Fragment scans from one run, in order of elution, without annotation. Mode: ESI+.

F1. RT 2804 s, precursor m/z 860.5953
<peak_mz>801.673 843.614 842.752 184.017 536.608 642.035 741.618 492.165 759.554 518.706 802.290 552.695 502.100 561.531</peak_mz>
<i>100 92 74 73 53 34 31 29 27 26 25 24 21 19</i>

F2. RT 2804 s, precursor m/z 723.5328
<peak_mz>540.467 664.458 146.980 184.071 500.475 723.535 518.486</peak_mz>
<i>100 31 16 4 3 2 2</i>

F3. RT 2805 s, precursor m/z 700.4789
<peak_mz>146.980 517.415 641.406 495.434 700.479 184.071 413.201</peak_mz>
<i>100 77 53 48 28 13 3</i>

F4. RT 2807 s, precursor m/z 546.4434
<peak_mz>100.111 133.084 291.228 165.088 247.203 121.063 177.109 209.115</peak_mz>
<i>100 17 15 7 7 5 4 3</i>

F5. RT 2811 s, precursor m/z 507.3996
<peak_mz>489.528 479.465 409.375 448.242 429.472 311.722 499.222 393.300 225.275 235.011 306.362 447.261 129.053 187.124</peak_mz>
<i>100 44 43 42 40 22 19 18 17 17 17 15 15 15</i>

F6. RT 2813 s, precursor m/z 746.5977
<peak_mz>184.071 364.244 383.249 729.609 185.014 648.695 705.513 728.648 622.723 691.455 623.751 688.005 712.650 461.264</peak_mz>
<i>100 65 24 13 13 8 6 6 6 5 5 5 4 4</i>

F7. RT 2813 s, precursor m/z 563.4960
<peak_mz>95.084 109.100 121.100 97.100 135.115 123.115 391.408 563.496 111.115 93.069 149.131 107.084 137.131 251.234</peak_mz>
<i>100 63 39 37 37 33 25 22 18 17 15 15 13 10</i>

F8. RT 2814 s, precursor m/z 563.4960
<peak_mz>545.510 251.287 423.234 239.202 503.467 149.113 135.090 265.224 233.167 237.262 505.382 489.572 339.350 507.617</peak_mz>
<i>100 71 52 51 14 14 14 14 13 13 12 11 10 9</i>

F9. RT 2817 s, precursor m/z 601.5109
<peak_mz>601.510 95.084 109.100 121.099 93.069 123.115 135.115 107.084 163.146 97.100 149.130 265.249 137.131 133.099</peak_mz>
<i>100 61 39 27 23 22 21 19 18 17 13 11 10 10</i>

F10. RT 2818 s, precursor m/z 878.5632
<peak_mz>819.704 791.642 820.609 860.657 861.622 825.488 793.711 694.802 323.374 370.293 773.639 680.731 818.649 777.243</peak_mz>
<i>100 44 28 28 27 20 14 13 12 12 12 12 12 11</i>

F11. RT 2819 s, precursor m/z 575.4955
<peak_mz>95.084 109.100 121.100 135.115 123.115 97.100 93.069 107.084 575.496 149.130 111.115 137.131 91.053 163.146</peak_mz>
<i>100 58 52 37 32 29 27 24 17 15 13 12 8 7</i>

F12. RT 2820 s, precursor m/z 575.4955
<peak_mz>265.299 313.209 237.206 319.224 339.248 321.232 263.253 239.270 293.286 219.184 135.072 519.621 557.448 163.060</peak_mz>
<i>100 98 81 77 61 38 33 27 27 25 24 20 18 18</i>

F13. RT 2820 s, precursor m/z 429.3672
<peak_mz>165.089 429.366 163.110 205.119 219.135 191.104 177.088 401.336 233.150 149.094 175.109 303.228 411.356 98.983</peak_mz>
<i>100 79 20 14 11 10 8 7 6 6 6 5 5 5</i>

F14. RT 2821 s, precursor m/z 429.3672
<peak_mz>165.046 411.373 401.320 205.074 163.044 318.912 219.093 191.160 341.088 233.166 175.124 201.077 303.267 177.062</peak_mz>
<i>100 38 34 25 22 19 11 8 7 7 6 6 6 5</i>

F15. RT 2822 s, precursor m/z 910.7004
<peak_mz>650.595 648.535 649.572 285.160 284.003 651.667 628.606 806.577 850.548 723.790 282.932 764.764 892.879 674.731</peak_mz>
<i>100 37 34 16 13 12 12 12 12 9 9 9 8 7</i>

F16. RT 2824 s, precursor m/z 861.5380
<peak_mz>844.617 700.589 602.644 777.677 775.657 803.652 677.690 845.732 788.542 787.079 846.604 806.486 602.025 643.628</peak_mz>
<i>100 20 19 19 13 11 11 8 8 8 8 8 8 7</i>

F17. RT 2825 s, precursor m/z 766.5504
<peak_mz>625.619 184.005 748.707 707.549 749.609 583.532 708.535 403.252 341.263 668.739 706.614 723.612 705.485 267.214</peak_mz>
<i>100 31 27 25 24 9 8 8 8 5 5 5 5 4</i>

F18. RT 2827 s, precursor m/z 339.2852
<peak_mz>339.285 95.084 121.100 135.115 109.100 97.100 149.130 265.249 111.115 123.115 107.084 247.239 163.146 93.069</peak_mz>
<i>100 12 10 10 8 8 6 5 4 4 3 3 3 2</i>

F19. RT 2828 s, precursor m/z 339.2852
<peak_mz>265.196 247.212 135.020 121.120 149.170 151.164 163.134 139.137 81.050 109.121 97.109 123.097 191.133 255.085</peak_mz>
<i>100 47 23 16 14 10 9 8 8 8 6 6 5 5</i>

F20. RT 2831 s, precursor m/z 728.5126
<peak_mz>184.061 511.368 711.656 687.554 669.901 714.487 696.050 184.871 686.417 551.415 684.679 668.557 688.328 520.339</peak_mz>
<i>100 29 27 21 18 11 9 8 8 8 7 6 6 6</i>

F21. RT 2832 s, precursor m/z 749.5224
<peak_mz>313.348 184.040 730.533 339.281 608.609 731.715 732.548 693.925 450.289 678.734 691.602 713.428 466.257 594.697</peak_mz>
<i>100 91 50 40 28 20 18 16 14 13 13 12 11 11</i>

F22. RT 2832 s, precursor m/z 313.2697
<peak_mz>313.270 257.244 95.084 109.100 123.115 239.233 97.100 137.131 103.074 111.116 117.089 151.146 221.223 165.162</peak_mz>
<i>100 13 11 8 5 4 4 2 1 1 1 1 1 1</i>

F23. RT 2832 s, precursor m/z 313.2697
<peak_mz>257.279 239.226 123.148 83.075 137.125 221.258 258.216 201.176 67.084 85.084 165.167 277.183 223.043 151.025</peak_mz>
<i>100 74 42 26 25 18 12 10 8 8 7 7 7 6</i>

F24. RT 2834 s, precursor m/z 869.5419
<peak_mz>609.533 851.677 810.612 487.303 771.597 782.943 833.749 834.672 627.587 293.229 837.648 266.067 587.828 296.795</peak_mz>
<i>100 18 16 11 10 8 7 7 6 6 6 6 5 5</i>

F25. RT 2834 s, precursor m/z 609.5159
<peak_mz>184.071 104.106 185.074 93.069 95.084 131.084 91.053 105.109 119.084 133.099 117.068 105.069 107.084 109.100</peak_mz>
<i>100 56 18 15 15 15 15 15 12 12 10 10 10 10</i>

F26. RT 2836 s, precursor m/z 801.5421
<peak_mz>184.022 784.656 219.160 742.670 185.085 783.860 496.561 580.498 728.392 739.688 757.557 505.281 293.304 203.216</peak_mz>
<i>100 87 85 64 52 45 37 31 28 26 20 19 17 15</i>

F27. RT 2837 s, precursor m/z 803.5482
<peak_mz>785.706 183.996 620.552 759.736 702.598 743.582 531.385 506.271 619.615 767.623 633.669 604.554 631.753 580.460</peak_mz>
<i>100 93 21 15 12 12 12 10 9 9 9 8 8 8</i>

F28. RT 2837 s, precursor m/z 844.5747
<peak_mz>184.071 264.265 282.275 252.266 504.509 255.229 603.498 388.126 415.317 640.602 187.098 155.922 276.169 316.939</peak_mz>
<i>100 82 12 10 6 5 3 3 3 3 3 3 3 3</i>

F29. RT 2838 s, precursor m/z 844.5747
<peak_mz>520.567 659.521 502.543 264.209 826.863 184.121 255.239 788.476 504.552 682.690 626.553 490.592 724.612 606.677</peak_mz>
<i>100 98 79 53 30 22 15 15 14 11 10 10 10 9</i>

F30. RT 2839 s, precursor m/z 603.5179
<peak_mz>346.272 345.347 265.259 319.293 347.196 341.319 290.288 272.320 339.181 321.225 291.300 340.333 289.310 320.347</peak_mz>
<i>100 61 56 41 36 36 31 31 30 28 26 23 22 19</i>

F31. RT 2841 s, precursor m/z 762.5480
<peak_mz>184.071 603.526 339.285 621.536 265.249 185.074 135.115 247.239 121.100 95.084 109.100 308.291 149.130 124.998</peak_mz>
<i>100 23 22 19 10 7 4 4 3 3 3 2 2 2</i>

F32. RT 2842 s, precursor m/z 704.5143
<peak_mz>183.980 184.980 633.377 451.412 687.452 645.361</peak_mz>
<i>100 13 4 4 3 3</i>

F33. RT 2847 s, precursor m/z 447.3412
<peak_mz>289.075 141.053 307.169 99.086 85.085 149.043</peak_mz>
<i>100 53 17 8 8 4</i>

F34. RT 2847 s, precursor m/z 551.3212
<peak_mz>439.197 383.136 495.259 327.073</peak_mz>
<i>100 29 16 3</i>

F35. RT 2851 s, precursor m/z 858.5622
<peak_mz>598.581 184.015 697.566 841.653 282.961 840.714 659.439 673.666 799.772 597.655 712.391 534.714 284.061 603.452</peak_mz>
<i>100 85 25 25 24 19 18 13 13 12 12 12 10 9</i>

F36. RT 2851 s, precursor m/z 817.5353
<peak_mz>184.070 219.171 283.014 185.074 198.971 535.505 439.176 328.251 327.247 106.868 633.459 460.022 351.712 355.876</peak_mz>
<i>100 44 17 12 9 8 5 4 4 4 4 4 3 3</i>

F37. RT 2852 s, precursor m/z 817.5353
<peak_mz>535.569 799.516 283.042 757.312 198.897 800.634 598.317 744.490 633.338 236.186 475.753 634.575 523.296 732.405</peak_mz>
<i>100 44 36 33 31 28 20 19 18 18 16 16 14 13</i>

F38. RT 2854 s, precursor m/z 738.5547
<peak_mz>303.338 603.702 184.059 665.094 711.670 615.404 419.184 521.547 475.328 728.892 211.085 247.265 721.343 321.084</peak_mz>
<i>100 90 70 66 26 25 25 25 24 21 20 20 16 13</i>

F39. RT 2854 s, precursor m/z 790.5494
<peak_mz>184.022 754.470 772.615 773.710 605.480 746.796 526.448 732.710 731.588 667.620 538.139 607.631 682.401 591.624</peak_mz>
<i>100 35 34 19 19 19 15 15 12 11 10 10 10 9</i>

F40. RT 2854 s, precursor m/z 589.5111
<peak_mz>589.510 95.084 121.100 135.115 109.100 97.100 149.130 111.115 107.084 265.249 123.115 251.233 93.069 137.130</peak_mz>
<i>100 94 69 66 63 44 30 28 26 26 26 23 21 14</i>

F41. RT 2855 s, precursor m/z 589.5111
<peak_mz>265.216 251.297 515.473 321.304 247.142 233.280 135.074 528.334 307.207 571.541 533.612 149.115 279.252 163.141</peak_mz>
<i>100 86 24 23 20 18 16 15 15 14 11 11 10 10</i>

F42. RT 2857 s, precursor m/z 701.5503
<peak_mz>184.034 643.620 185.115 684.816 484.320 646.483 346.030 645.535 503.454 430.366 524.426 586.663 519.595 642.749</peak_mz>
<i>100 19 17 14 13 10 8 6 6 5 4 4 3 3</i>

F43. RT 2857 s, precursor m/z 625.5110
<peak_mz>95.084 625.510 341.300 119.084 109.100 339.284 91.053 105.068 93.069 121.100 131.084 133.099 107.084 97.100</peak_mz>
<i>100 96 75 61 60 59 57 51 48 47 44 41 30 30</i>

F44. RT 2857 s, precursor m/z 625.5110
<peak_mz>339.354 341.297 313.298 361.306 203.153 201.123 269.335 187.077 393.351 369.358 215.185 337.251 343.327 285.237</peak_mz>
<i>100 88 16 11 5 5 5 4 4 4 4 3 3 2</i>

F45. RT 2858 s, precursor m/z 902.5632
<peak_mz>884.839 587.194 717.617 859.021 885.711 870.411 843.375 761.832 846.385 302.196 817.589 704.548 882.875 866.753</peak_mz>
<i>100 25 23 19 16 15 15 14 14 14 14 13 13 12</i>

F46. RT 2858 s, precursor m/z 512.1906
<peak_mz>204.084 138.053 186.073 168.063 126.053 144.063 366.134</peak_mz>
<i>100 86 45 43 13 10 8</i>

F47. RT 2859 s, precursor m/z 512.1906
<peak_mz>204.058 366.145 167.994 137.979 186.038 350.214 494.499</peak_mz>
<i>100 52 15 15 9 6 2</i>

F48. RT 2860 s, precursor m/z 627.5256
<peak_mz>345.259 265.252 341.312 339.409 289.276 340.359 176.923 343.351 271.300 135.065 201.071 327.287 205.174 291.232</peak_mz>
<i>100 82 53 48 41 33 26 21 19 18 17 16 15 15</i>

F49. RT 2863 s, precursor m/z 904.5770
<peak_mz>287.083 819.650 887.359 862.708 844.266 843.013 823.657 596.620 786.709 468.026 831.453 605.565 639.445 845.938</peak_mz>
<i>100 80 40 26 24 24 22 20 18 17 16 15 15 14</i>

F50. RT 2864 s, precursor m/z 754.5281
<peak_mz>184.055 695.490 736.515 693.496 740.369 593.448 707.460 536.159 369.136 499.410 555.267 509.703 296.179 657.439</peak_mz>
<i>100 51 35 25 20 19 19 17 15 13 12 12 12 12</i>

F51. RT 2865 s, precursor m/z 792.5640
<peak_mz>184.061 774.619 733.521 463.350 648.896 309.039 734.181 669.370 628.476 609.553 775.709 185.006 542.671 705.496</peak_mz>
<i>100 29 28 16 12 11 8 8 8 8 7 6 6 5</i>

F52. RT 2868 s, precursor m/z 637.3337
<peak_mz>637.332 431.169 184.071 367.198 311.137 375.107 337.188 581.232 281.126 385.209 525.171 255.074 185.074 243.015</peak_mz>
<i>100 62 24 21 14 10 8 8 7 6 4 4 3 2</i>

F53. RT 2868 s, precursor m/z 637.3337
<peak_mz>581.243 432.262 431.282 525.142 375.206 582.295 376.144 386.450 368.236 573.622</peak_mz>
<i>100 17 12 6 5 5 5 2 2 2</i>

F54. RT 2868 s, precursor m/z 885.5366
<peak_mz>184.070 283.015 722.542 723.548 365.101 347.089 185.074 284.018 124.998 341.244 724.530 313.270 341.300 473.554</peak_mz>
<i>100 32 32 24 18 13 9 7 7 5 5 4 4 4</i>

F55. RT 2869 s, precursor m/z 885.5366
<peak_mz>625.505 282.993 867.708 341.357 603.655 184.028 285.126 369.362 723.555 623.659 868.677 626.343 827.695 313.334</peak_mz>
<i>100 7 6 6 6 5 4 3 3 3 3 3 2 2</i>

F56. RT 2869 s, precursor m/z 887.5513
<peak_mz>184.070 627.524 185.074 571.497 345.272 283.016 289.245 613.651 596.237 585.561 693.068 349.413</peak_mz>
<i>100 33 11 6 6 4 3 3 3 3 3 3</i>

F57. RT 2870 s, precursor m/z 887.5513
<peak_mz>627.626 869.648 626.403 625.694 184.034 605.691 563.354 699.392 377.232 827.478 314.332 279.119 550.356 299.030</peak_mz>
<i>100 19 8 7 6 4 3 3 3 3 3 3 2 2</i>

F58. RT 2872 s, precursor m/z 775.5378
<peak_mz>184.126 715.482 730.683 757.649 701.695 716.603 759.132 719.367 681.798 559.687 504.596 530.443 486.362 603.599</peak_mz>
<i>100 39 30 29 29 27 27 27 27 23 21 21 16 16</i>

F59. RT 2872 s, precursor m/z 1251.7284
<peak_mz>1251.728 885.598 886.600 1048.650 884.595 1047.651 388.116 1046.644 731.229 389.120</peak_mz>
<i>100 11 11 5 4 4 1 1 1 1</i>

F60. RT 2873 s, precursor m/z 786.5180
<peak_mz>184.017 601.527 768.714 645.612 688.829 727.674 504.411 726.609 690.683 552.634 744.256 602.290 346.254 579.803</peak_mz>
<i>100 96 29 9 8 7 5 4 3 2 2 2 2 2</i>

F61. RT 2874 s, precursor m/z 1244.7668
<peak_mz>1225.828 884.564 1086.569 929.846 1227.083 460.093 1229.412 1041.620 854.395 1084.912 674.708 1209.002 887.819 513.172</peak_mz>
<i>100 74 72 57 54 49 38 31 26 26 25 21 15 11</i>

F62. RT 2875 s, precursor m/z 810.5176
<peak_mz>792.683 625.705 751.611 793.618 184.099 471.417 723.598 508.657 712.550 591.432 287.110 627.849 582.438 669.545</peak_mz>
<i>100 85 33 33 21 10 10 10 8 8 6 6 6 6</i>

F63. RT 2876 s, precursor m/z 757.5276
<peak_mz>184.071 185.074 339.284 155.008 186.075 265.248 124.998 195.000</peak_mz>
<i>100 19 18 10 9 4 3 2</i>

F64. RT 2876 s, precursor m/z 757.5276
<peak_mz>339.254 739.667 184.005 419.351 683.662 642.654 339.981 740.693 699.505 721.740 574.556 603.778 700.543 684.705</peak_mz>
<i>100 60 32 8 7 5 4 4 3 3 3 3 3 3</i>

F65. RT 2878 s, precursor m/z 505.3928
<peak_mz>487.478 488.280 447.396 449.324 272.184 472.185 445.197 462.192 238.036 176.203 206.992 267.095 460.354 358.255</peak_mz>
<i>100 93 82 56 50 50 48 47 46 43 42 33 30 29</i>

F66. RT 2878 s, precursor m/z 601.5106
<peak_mz>601.510 95.084 313.269 109.100 121.100 123.115 135.115 93.069 107.084 97.100 149.130 265.249 133.099 137.130</peak_mz>
<i>100 75 50 47 41 30 29 24 23 20 14 12 11 11</i>

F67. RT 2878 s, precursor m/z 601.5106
<peak_mz>313.270 339.277 345.258 271.286 319.335 265.258 337.392 527.651 263.243 367.420 161.159 311.215 245.307 215.169</peak_mz>
<i>100 40 10 9 7 7 6 5 4 3 3 3 3 3</i>

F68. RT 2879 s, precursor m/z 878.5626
<peak_mz>819.795 861.870 836.258 822.795 359.017 791.632 747.418 286.834 660.540 860.702 611.418 554.758 859.831 719.668</peak_mz>
<i>100 64 59 56 50 50 49 38 36 31 30 30 28 27</i>

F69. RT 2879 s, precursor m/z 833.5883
<peak_mz>184.071 283.015 185.074 207.995 551.495 648.498 675.539 186.074 625.156 777.236</peak_mz>
<i>100 23 15 12 5 5 2 2 2 2</i>

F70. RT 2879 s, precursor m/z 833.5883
<peak_mz>815.609 283.040 495.407 648.456 551.583 679.486 355.124 746.561 816.626 281.083 184.129 755.834 774.677 774.047</peak_mz>
<i>100 71 57 56 49 37 33 31 29 29 28 28 28 27</i>

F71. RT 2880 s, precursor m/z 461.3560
<peak_mz>307.230 443.445 321.277 141.089 303.192 289.118 148.988 444.408 440.290 99.126 387.248 341.377 154.982 433.455</peak_mz>
<i>100 72 71 67 60 58 23 20 20 19 16 13 13 11</i>

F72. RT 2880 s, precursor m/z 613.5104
<peak_mz>327.285 95.084 613.508 119.084 109.100 91.053 105.068 133.099 203.176 93.069 123.115 97.100 107.084 121.099</peak_mz>
<i>100 42 39 30 24 22 22 20 20 16 12 12 10 10</i>

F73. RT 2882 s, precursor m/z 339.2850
<peak_mz>339.284 95.084 135.115 97.100 121.100 109.100 149.130 265.249 111.115 247.238 123.115 107.084 163.146 93.069</peak_mz>
<i>100 15 11 11 10 10 6 5 5 4 4 4 3 3</i>

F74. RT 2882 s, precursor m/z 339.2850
<peak_mz>265.205 247.215 135.122 121.057 149.126 95.021 163.152 321.318 97.102 109.146 81.052 123.037 151.173 191.240</peak_mz>
<i>100 51 19 16 15 13 10 10 10 8 8 7 7 7</i>

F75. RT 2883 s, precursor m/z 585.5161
<peak_mz>237.076 238.077 585.522 239.072 95.084 91.053 119.084 203.176 107.084 269.223 240.074 109.100 131.084 133.099</peak_mz>
<i>100 97 90 63 43 42 40 35 34 32 32 31 29 28</i>

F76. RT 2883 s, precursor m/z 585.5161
<peak_mz>269.167 203.087 536.135 281.180 287.257 271.164 353.343 299.375 567.529 171.084 185.147 225.214 157.033 187.176</peak_mz>
<i>100 34 32 29 23 18 17 13 10 8 8 8 8 8</i>

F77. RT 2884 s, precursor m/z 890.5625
<peak_mz>872.777 286.990 831.651 628.542 858.519 791.801 580.338 282.920 623.337 309.354 846.937 771.761 802.810 834.608</peak_mz>
<i>100 68 40 31 26 24 21 20 19 15 15 15 15 15</i>

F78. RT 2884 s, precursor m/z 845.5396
<peak_mz>184.071 222.010 264.264 265.268 120.965 266.271 253.265 252.264 647.495 283.280 628.277 410.109 135.116 352.951</peak_mz>
<i>100 78 68 59 15 13 9 9 9 8 7 6 6 5</i>

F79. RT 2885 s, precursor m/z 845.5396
<peak_mz>586.639 264.247 521.550 522.622 265.260 222.152 628.353 504.711 503.606 647.632 661.881 585.568 410.164 787.766</peak_mz>
<i>100 59 58 55 54 47 47 46 39 32 29 24 22 21</i>

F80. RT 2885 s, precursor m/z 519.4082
<peak_mz>504.354 501.613 463.180 412.055 459.401 413.040 280.975 510.443 425.447 307.258 466.686 442.036 284.047 388.298</peak_mz>
<i>100 87 47 37 37 29 27 27 26 26 26 24 24 23</i>

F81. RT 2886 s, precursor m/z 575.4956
<peak_mz>575.495 95.084 109.100 123.115 121.100 135.115 97.100 137.130 93.069 263.233 107.084 149.130 239.234 111.115</peak_mz>
<i>100 56 40 24 23 19 19 12 10 10 10 10 8 8</i>

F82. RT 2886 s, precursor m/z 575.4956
<peak_mz>263.191 313.235 265.304 339.223 319.361 501.469 237.180 245.210 519.624 239.262 149.136 321.335 137.097 247.244</peak_mz>
<i>100 95 71 70 60 47 42 27 23 21 17 15 15 14</i>

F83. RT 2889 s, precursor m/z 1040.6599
<peak_mz>1027.393 440.187 609.304 830.544 480.403 996.611 469.319 297.014 336.151 712.308 982.593 449.169</peak_mz>
<i>100 66 59 56 54 51 41 38 34 26 25 25</i>

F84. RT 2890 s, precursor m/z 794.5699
<peak_mz>776.615 184.019 735.556 750.416 555.193 733.190 696.964 548.690 525.102 369.415 684.471 624.717 281.089 781.434</peak_mz>
<i>100 83 81 25 24 24 22 22 18 17 16 16 15 13</i>

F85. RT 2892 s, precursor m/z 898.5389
<peak_mz>704.658 880.729 881.587 638.684 840.654 283.170 463.325 713.806 838.583 615.610 467.495 862.801 184.027 635.191</peak_mz>
<i>100 62 47 40 39 31 28 19 19 19 18 16 15 14</i>

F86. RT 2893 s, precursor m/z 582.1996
<peak_mz>526.331 525.199 563.493 268.297 498.982 344.178 568.250 269.257 184.070 470.209 538.561 545.484 564.537 551.616</peak_mz>
<i>100 94 78 24 19 17 16 16 14 13 12 11 10 9</i>

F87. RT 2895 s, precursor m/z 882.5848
<peak_mz>864.723 739.551 622.698 258.191 664.392 184.129 652.522 625.657 520.637 803.146 601.611 819.543 522.310 781.665</peak_mz>
<i>100 81 66 57 49 45 35 30 30 28 28 27 26 26</i>

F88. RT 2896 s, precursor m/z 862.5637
<peak_mz>844.747 520.620 538.643 682.665 502.528 700.289 237.991 845.577</peak_mz>
<i>100 29 6 4 3 2 2 2</i>

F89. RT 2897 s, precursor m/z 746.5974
<peak_mz>183.985 729.361 185.072 687.772 559.629 592.470 529.358 482.420 469.341 485.477 693.514 613.656 711.936 703.833</peak_mz>
<i>100 16 5 5 5 4 4 4 4 3 3 3 2 2</i>

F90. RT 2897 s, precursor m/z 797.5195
<peak_mz>339.285 120.965 184.071 459.242 195.000 361.266 95.084 135.115 121.100 109.100 265.249 97.100 185.074 247.238</peak_mz>
<i>100 32 18 14 7 6 4 4 4 3 3 3 2 2</i>

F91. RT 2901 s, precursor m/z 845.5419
<peak_mz>585.584 521.512 503.605 264.304 265.166 827.595 502.567 520.588 809.879 504.600 581.143 409.975 459.307 660.742</peak_mz>
<i>100 46 25 21 19 19 16 13 6 6 6 5 5 4</i>

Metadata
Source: Homo sapiens
Instrument: LTQ Orbitrap Velos
Study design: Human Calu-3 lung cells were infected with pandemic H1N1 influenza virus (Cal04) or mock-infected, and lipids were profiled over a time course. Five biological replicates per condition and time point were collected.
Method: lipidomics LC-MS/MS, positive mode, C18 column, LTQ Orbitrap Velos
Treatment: pandemic H1N1 influenza virus (Cal04)
Time: 24 h
Strain: Calu-3
Extract: MPLEx chloroform/methanol, organic phase (lipids)
Material: cultured lung cells, lipid extract
Data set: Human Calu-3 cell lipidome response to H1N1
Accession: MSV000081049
